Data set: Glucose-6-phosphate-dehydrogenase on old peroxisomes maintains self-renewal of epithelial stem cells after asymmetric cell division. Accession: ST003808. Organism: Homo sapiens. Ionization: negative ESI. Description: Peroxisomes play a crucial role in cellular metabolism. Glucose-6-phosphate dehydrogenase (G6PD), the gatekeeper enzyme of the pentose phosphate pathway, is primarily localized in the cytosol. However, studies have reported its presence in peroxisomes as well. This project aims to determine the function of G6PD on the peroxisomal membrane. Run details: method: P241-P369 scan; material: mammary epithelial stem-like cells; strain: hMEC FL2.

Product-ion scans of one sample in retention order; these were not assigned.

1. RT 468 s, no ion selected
#mass, Height (%)
782.900, 100
770.800, 100
917.200, 100
847.400, 100
752.200, 100
768.300, 100
820.700, 99
845.600, 99
935.800, 99
760.400, 99
801.400, 99
866.700, 99
820.000, 99
840.800, 99
894.800, 99
942.300, 99
876.300, 99
898.700, 99

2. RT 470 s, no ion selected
#mass, Height (%)
753.400, 100
816.900, 77
866.900, 77
878.900, 77
916.700, 77
823.300, 77
945.700, 77
837.900, 77
792.000, 77
798.400, 77
806.500, 77
772.700, 77
774.100, 77
792.700, 77
817.600, 77
819.400, 77
889.300, 77
907.800, 77

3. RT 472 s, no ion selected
#mass, Height (%)
880.000, 100
830.200, 87
785.000, 83
822.100, 83
931.600, 83
934.100, 83
941.900, 83
847.100, 82
915.500, 82
937.900, 82
799.600, 82
793.100, 82
812.400, 82
770.700, 82
828.600, 82
859.200, 82
877.700, 82
781.100, 82

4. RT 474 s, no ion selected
#mass, Height (%)
791.500, 100
940.600, 84
879.600, 77
829.200, 69
864.500, 69
895.800, 69
771.400, 69
914.300, 69
927.000, 69
835.600, 69
854.100, 69
936.700, 69
848.400, 69
907.800, 69
911.800, 69
781.800, 68
756.900, 68
885.500, 68

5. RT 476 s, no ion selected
#mass, Height (%)
948.700, 100
807.500, 77
882.300, 77
797.900, 77
760.100, 77
942.500, 77
756.200, 77
861.300, 77
779.400, 77
769.000, 77
832.500, 77
817.900, 76
892.700, 76
785.100, 76
815.700, 76
895.100, 76
924.000, 76
826.800, 76

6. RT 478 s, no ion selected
#mass, Height (%)
948.800, 100
879.300, 96
838.900, 91
767.900, 80
833.900, 80
868.500, 80
773.700, 80
755.200, 80
777.600, 80
767.200, 79
786.400, 79
943.100, 79
761.500, 79
792.100, 79
842.000, 79
870.900, 79
902.200, 79
928.800, 79

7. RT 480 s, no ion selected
#mass, Height (%)
898.100, 100
850.500, 96
910.800, 88
828.100, 88
812.100, 88
894.700, 88
906.800, 87
793.600, 87
863.400, 87
756.600, 87
803.900, 87
859.500, 87
867.400, 87
938.200, 87
755.800, 87
762.300, 87
784.700, 87
828.800, 87

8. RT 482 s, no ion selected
#mass, Height (%)
902.100, 100
904.100, 94
834.700, 86
806.400, 81
889.100, 81
831.300, 80
837.800, 80
878.700, 80
858.700, 80
778.200, 80
849.800, 80
860.200, 80
862.700, 80
864.300, 80
914.000, 80
829.600, 80
873.000, 80
933.200, 80

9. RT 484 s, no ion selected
#mass, Height (%)
779.400, 100
780.400, 83
923.500, 68
931.400, 68
873.500, 68
770.600, 68
786.700, 68
793.000, 68
939.600, 68
768.100, 68
782.600, 68
865.500, 68
760.200, 68
798.800, 68
799.500, 68
811.600, 68
840.500, 68
855.000, 68

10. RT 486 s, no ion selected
#mass, Height (%)
906.200, 100
947.200, 95
879.000, 73
759.100, 65
839.400, 65
932.800, 65
763.000, 64
767.000, 64
829.700, 64
944.800, 64
829.000, 64
810.500, 64
907.700, 64
750.900, 64
791.200, 64
796.000, 64
853.900, 64
901.400, 64

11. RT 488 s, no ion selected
#mass, Height (%)
781.600, 100
925.100, 82
781.100, 82
768.100, 82
888.000, 82
884.100, 82
865.600, 82
896.800, 82
834.100, 82
913.000, 81
878.300, 81
753.600, 81
815.600, 81
847.000, 81
762.400, 81
797.000, 81
826.000, 81
840.500, 81

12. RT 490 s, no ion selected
#mass, Height (%)
873.600, 100
805.300, 91
756.300, 91
904.800, 84
820.800, 64
848.200, 64
940.600, 64
840.100, 64
808.700, 64
765.100, 64
791.800, 64
795.900, 64
806.300, 64
883.500, 64
885.300, 64
753.100, 64
827.300, 64
857.900, 64

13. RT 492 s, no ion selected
#mass, Height (%)
874.800, 100
806.600, 98
898.800, 93
865.300, 85
807.300, 77
945.700, 76
755.600, 76
812.000, 76
846.600, 76
896.600, 76
908.600, 76
898.200, 76
817.600, 75
762.100, 75
854.800, 75
904.800, 75
944.200, 75
932.900, 75

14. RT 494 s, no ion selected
#mass, Height (%)
806.200, 100
787.900, 94
888.600, 79
805.400, 76
808.200, 73
880.700, 73
851.700, 73
767.100, 73
818.700, 73
852.400, 73
860.600, 73
764.000, 73
781.900, 73
789.700, 73
792.200, 73
810.700, 73
780.000, 73
800.300, 73

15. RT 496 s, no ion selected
#mass, Height (%)
903.400, 100
901.800, 93
879.500, 83
801.100, 66
753.800, 66
757.600, 66
772.200, 66
848.600, 66
929.200, 66
764.200, 66
786.600, 66
838.900, 66
843.000, 66
935.700, 66
863.100, 66
947.700, 66
856.800, 66
925.300, 66

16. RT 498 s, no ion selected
#mass, Height (%)
857.400, 100
788.800, 88
926.100, 62
907.500, 62
899.500, 61
806.900, 61
823.100, 61
826.900, 61
883.300, 61
764.900, 61
773.000, 61
845.500, 61
864.000, 61
754.500, 61
779.400, 61
804.500, 61
860.000, 61
928.600, 61

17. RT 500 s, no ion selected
#mass, Height (%)
922.900, 100
827.100, 99
875.400, 99
879.500, 99
761.700, 99
942.200, 99
900.500, 99
941.500, 99
931.800, 99
776.200, 99
883.500, 99
805.100, 99
929.500, 99
786.600, 99
794.800, 99
844.800, 99
857.500, 99
947.800, 99

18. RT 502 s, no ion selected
#mass, Height (%)
873.400, 100
880.400, 89
771.200, 89
863.300, 73
886.500, 68
812.400, 66
874.400, 66
764.900, 66
806.800, 66
750.400, 66
784.100, 66
921.900, 66
761.000, 66
895.400, 66
926.000, 66
942.900, 66
787.500, 66
855.800, 66

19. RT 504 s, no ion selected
#mass, Height (%)
877.600, 100
944.000, 68
819.600, 63
753.700, 63
772.100, 63
756.000, 63
790.600, 63
814.000, 63
815.500, 63
889.800, 63
898.700, 63
840.600, 63
898.000, 63
776.100, 63
890.500, 63
795.400, 62
805.100, 62
859.200, 62

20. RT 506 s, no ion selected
#mass, Height (%)
902.800, 100
753.100, 96
805.600, 81
862.800, 80
785.400, 77
948.700, 76
814.400, 76
841.800, 76
852.200, 76
936.700, 76
810.500, 76
791.900, 76
794.300, 76
789.500, 76
795.800, 76
847.400, 76
857.800, 76
868.400, 76

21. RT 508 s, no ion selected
#mass, Height (%)
805.400, 100
881.300, 76
825.700, 69
916.700, 69
908.800, 69
892.500, 69
774.100, 69
824.100, 69
832.200, 69
920.700, 69
890.200, 69
815.900, 69
821.600, 69
836.100, 69
873.200, 69
921.500, 69
792.600, 69
854.700, 69

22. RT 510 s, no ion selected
#mass, Height (%)
790.100, 100
932.900, 100
766.700, 99
762.700, 99
832.900, 99
874.800, 99
880.500, 99
938.700, 99
891.100, 99
816.800, 99
928.100, 99
750.600, 99
779.500, 99
819.100, 99
870.100, 99
940.900, 99
912.000, 99
808.000, 99

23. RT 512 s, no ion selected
#mass, Height (%)
872.400, 100
858.700, 59
877.200, 59
796.700, 59
838.500, 59
848.300, 59
782.200, 59
836.300, 59
844.200, 59
924.800, 59
763.700, 58
916.700, 58
850.600, 58
873.200, 58
887.600, 58
786.300, 58
820.000, 58
906.900, 58

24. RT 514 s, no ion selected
#mass, Height (%)
868.800, 100
931.700, 91
777.000, 69
820.400, 69
925.900, 69
801.100, 69
808.400, 69
758.400, 69
800.300, 69
880.700, 69
940.300, 69
845.500, 69
864.600, 69
896.900, 69
907.300, 69
849.400, 69
905.700, 69
942.800, 69

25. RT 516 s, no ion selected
#mass, Height (%)
767.900, 100
832.200, 95
859.200, 93
891.800, 92
750.200, 87
770.500, 85
772.200, 85
864.800, 85
780.200, 85
801.100, 85
941.300, 85
945.400, 85
788.300, 84
827.600, 84
840.600, 84
869.600, 84
885.800, 84
856.800, 84

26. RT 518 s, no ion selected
#mass, Height (%)
881.300, 100
806.900, 70
926.200, 66
773.200, 66
820.700, 66
913.300, 66
897.200, 66
905.100, 66
804.500, 66
812.600, 66
839.300, 66
909.200, 66
818.300, 66
851.300, 66
752.100, 66
889.100, 66
770.700, 65
781.100, 65

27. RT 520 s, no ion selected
#mass, Height (%)
905.900, 100
940.700, 83
879.600, 80
768.300, 80
871.500, 80
786.800, 79
796.500, 79
858.600, 79
813.500, 79
939.900, 79
877.100, 79
788.400, 79
825.500, 79
794.900, 79
806.900, 79
815.800, 79
945.700, 79
945.000, 79

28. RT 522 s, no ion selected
#mass, Height (%)
814.100, 100
816.500, 100
824.600, 100
752.600, 100
901.300, 100
903.600, 100
791.400, 100
796.200, 100
931.900, 100
945.700, 100
786.700, 100
847.900, 100
921.500, 100
948.900, 100
890.800, 100
917.400, 100
828.600, 100
847.100, 100

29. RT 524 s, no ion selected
#mass, Height (%)
882.700, 100
881.900, 100
881.500, 94
916.500, 93
929.500, 86
761.300, 77
869.400, 77
827.500, 77
808.900, 77
784.700, 77
893.600, 77
946.000, 77
877.500, 77
889.500, 77
800.900, 77
813.700, 77
912.200, 77
804.800, 77

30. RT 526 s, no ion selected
#mass, Height (%)
793.200, 100
753.300, 73
832.200, 70
837.500, 63
779.300, 63
845.600, 63
795.400, 63
839.000, 63
851.200, 63
921.600, 63
920.000, 63
890.900, 63
760.700, 63
772.700, 63
787.200, 63
840.800, 63
861.900, 63
869.800, 63
